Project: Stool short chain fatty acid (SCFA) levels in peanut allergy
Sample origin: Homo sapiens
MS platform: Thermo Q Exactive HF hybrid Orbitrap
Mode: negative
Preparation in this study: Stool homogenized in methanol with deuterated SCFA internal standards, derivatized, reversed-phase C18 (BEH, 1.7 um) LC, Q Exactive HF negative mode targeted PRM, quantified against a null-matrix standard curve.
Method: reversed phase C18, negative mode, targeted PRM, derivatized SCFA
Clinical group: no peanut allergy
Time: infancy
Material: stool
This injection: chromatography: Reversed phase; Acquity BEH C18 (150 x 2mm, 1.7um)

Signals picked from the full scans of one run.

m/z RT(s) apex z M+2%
181.9371 540 5.1e3 - -
297.9934 541 7.0e3 - -
207.9845 541 5.9e3 - -
341.1260 541 5.5e3 - -
174.9967 541 2.1e4 - -
235.9908 541 1.5e4 - -
327.8974 541 8.6e3 - -
180.8129 541 6.7e3 - -
438.8746 541 6.3e3 - -
243.0109 541 5.3e3 - -
152.9247 541 5.0e3 - -
181.0159 541 1.0e4 - -
197.0428 541 6.2e3 - -
420.9075 542 1.3e4 - -
268.0766 542 5.1e3 - -
169.0864 542 5.1e3 - -
232.7640 542 9.9e3 - -
339.9120 542 8.2e3 - -
308.9075 542 4.9e3 - -
183.9127 542 4.8e3 - -
234.1582 542 5.2e3 - -
276.9225 542 4.8e3 - -
385.9397 543 6.9e3 - -
155.0306 543 7.5e3 - -
208.0726 543 5.8e3 - -
174.9143 544 2.1e4 - -
387.1067 544 6.7e3 - -
356.9414 544 5.9e3 - -
244.9398 544 6.1e3 - -
339.9106 544 7.3e3 - -
165.9314 544 5.3e3 - -
227.0926 545 6.6e3 - -
423.8438 545 4.9e3 - -
168.9055 545 7.5e3 - -
189.8577 545 4.9e3 - -
294.9858 545 9.1e3 - -
429.8603 545 8.7e3 - -
162.9819 545 5.3e3 - -
324.8827 546 6.0e3 - -
400.9100 546 5.5e3 - -
470.1436 546 4.9e3 - -
287.9132 546 6.1e3 - -
165.0187 546 5.4e3 - -
174.9967 546 2.0e4 - -
220.9128 546 6.4e3 - -
482.8780 546 5.5e3 - -
298.8748 546 5.5e3 - -
329.1935 546 7.2e3 - -
334.8811 546 7.0e3 - -
204.9367 546 6.9e3 - -
207.9844 546 5.8e3 - -
475.8606 546 5.7e3 - -
214.0185 547 1.4e4 - -
359.1543 547 9.6e3 - -
184.0076 547 5.4e3 - -
246.1580 547 8.5e3 - -
325.8627 547 7.2e3 - -
442.1489 547 2.6e4 1 -
339.2004 547 1.8e4 - -
489.8302 547 6.4e3 - -
209.0851 548 1.3e4 - -
291.1666 548 9.5e3 - -
414.8907 548 8.6e3 - -
415.8673 548 7.3e3 - -
245.9475 548 5.5e3 - -
174.9143 548 2.3e4 - -
180.9292 548 1.0e4 - -
273.9189 548 9.0e3 - -
280.1313 548 8.2e3 - -
235.9951 548 6.5e3 - -
324.1207 548 6.1e3 - -
411.8554 548 5.6e3 - -
242.8760 548 5.4e3 - -
272.9546 548 5.2e3 - -
487.2382 548 2.5e4 1 -
307.1505 548 1.0e4 - -
228.9636 548 5.8e3 - -
174.9975 548 2.1e4 - -
296.8907 548 5.6e3 - -
266.1150 549 2.4e4 - -
243.1481 549 1.1e4 - -
279.9551 549 1.0e4 - -
339.9120 549 9.0e3 - -
191.0710 549 7.4e3 - -
152.9247 549 6.0e3 - -
489.8719 549 5.4e3 - -
219.8625 549 5.2e3 - -
479.0733 549 1.3e4 - -
159.8861 549 1.1e4 - -
182.8996 549 6.6e3 - -
170.8327 549 5.1e3 - -
174.9960 549 1.9e4 - -
305.8612 549 5.6e3 - -
492.1456 549 7.3e3 - -
267.8871 549 6.8e3 - -
252.9036 549 5.7e3 - -
478.1337 550 1.2e4 - -
226.9696 550 5.8e3 - -
320.1368 551 1.2e4 - -
292.0944 551 8.7e3 - -
449.0148 551 6.6e3 - -
360.9695 551 6.4e3 - -
350.0975 551 1.8e4 - -
370.9984 551 7.6e3 - -
189.0165 551 5.0e3 - -
237.1013 551 1.7e4 - -
282.1099 551 1.5e4 - -
304.0919 551 9.4e3 - -
332.9953 551 7.6e3 - -
215.0097 551 2.0e4 - -
318.9526 551 5.4e3 - -
284.9323 551 5.3e3 - -
273.0845 552 1.7e4 - -
223.9021 552 8.6e3 - -
193.9263 552 7.8e3 - -
339.9125 552 7.0e3 - -
207.9848 552 6.3e3 - -
225.9156 552 5.5e3 - -
391.8887 552 4.9e3 - -
174.9967 552 2.2e4 - -
181.0157 552 1.0e4 - -
152.0345 552 7.8e3 - -
417.9257 552 5.8e3 - -
283.9473 552 5.6e3 - -
482.2728 552 8.3e3 - -
308.9167 553 1.5e4 - -
350.9244 553 1.1e4 - -
232.9869 553 9.9e3 - -
379.9226 553 1.5e4 - -
344.9796 554 1.8e4 - -
298.9436 554 2.5e4 - -
456.0761 554 2.3e4 - -
151.0393 554 1.8e4 - -
297.1747 555 2.7e4 - -
284.1320 555 2.5e4 - -
382.0520 555 1.7e4 - -
334.1865 556 2.4e4 - -
174.9148 556 2.3e4 - -
160.9754 556 2.1e4 - -
448.0426 556 2.4e4 - -
349.0818 556 2.4e4 - -
328.1874 556 2.3e4 - -
224.9992 556 2.2e4 - -
344.9796 556 2.0e4 - -
186.9291 556 1.9e4 - -
187.0971 557 2.2e4 - -
395.9089 557 1.8e4 - -
235.8623 557 1.6e4 - -
291.8841 557 1.9e4 - -
343.8677 558 1.5e4 - -
255.9511 558 1.3e4 - -
345.9022 558 2.7e4 - -
311.9349 558 2.1e4 - -
427.8592 558 2.0e4 - -
245.0907 558 1.9e4 - -
292.9094 558 1.5e4 - -
214.8919 558 1.4e4 - -
208.0613 558 1.3e4 - -
323.9008 558 1.0e4 - -
447.1881 558 9.0e3 - -
214.0186 558 8.8e3 - -
369.9061 558 1.2e4 - -
200.9978 558 1.2e4 - -
224.9213 559 1.2e4 - -
339.9117 559 1.1e4 - -
449.0149 559 9.0e3 - -
310.8582 559 6.3e3 - -
256.9374 559 5.1e3 - -
259.9096 559 1.8e4 - -
325.9016 559 1.2e4 - -
324.9431 559 8.5e3 - -
234.9343 559 7.4e3 - -
151.0117 559 6.9e3 - -
210.9288 559 6.1e3 - -
381.0273 559 5.8e3 - -
162.9818 559 4.8e3 - -
237.1014 559 2.0e4 - -
174.9968 559 2.0e4 - -
304.0919 559 1.5e4 - -
199.8986 559 1.3e4 - -
226.1106 559 9.1e3 - -
273.9238 559 7.6e3 - -
320.1370 559 7.6e3 - -
373.9058 559 6.2e3 - -
207.9841 559 5.9e3 - -
168.9233 559 2.4e4 - -
433.0944 559 2.2e4 - -
253.9553 559 1.8e4 - -
350.0975 559 1.4e4 - -
226.9180 559 1.4e4 - -
181.0159 559 1.1e4 - -
407.8729 559 1.0e4 - -
294.9857 559 8.7e3 - -
222.9837 559 7.8e3 - -
180.8121 559 7.3e3 - -
324.8827 559 6.6e3 - -
243.0107 559 5.7e3 - -
326.8549 559 5.2e3 - -
282.1099 560 2.1e4 - -
168.0296 560 1.6e4 - -
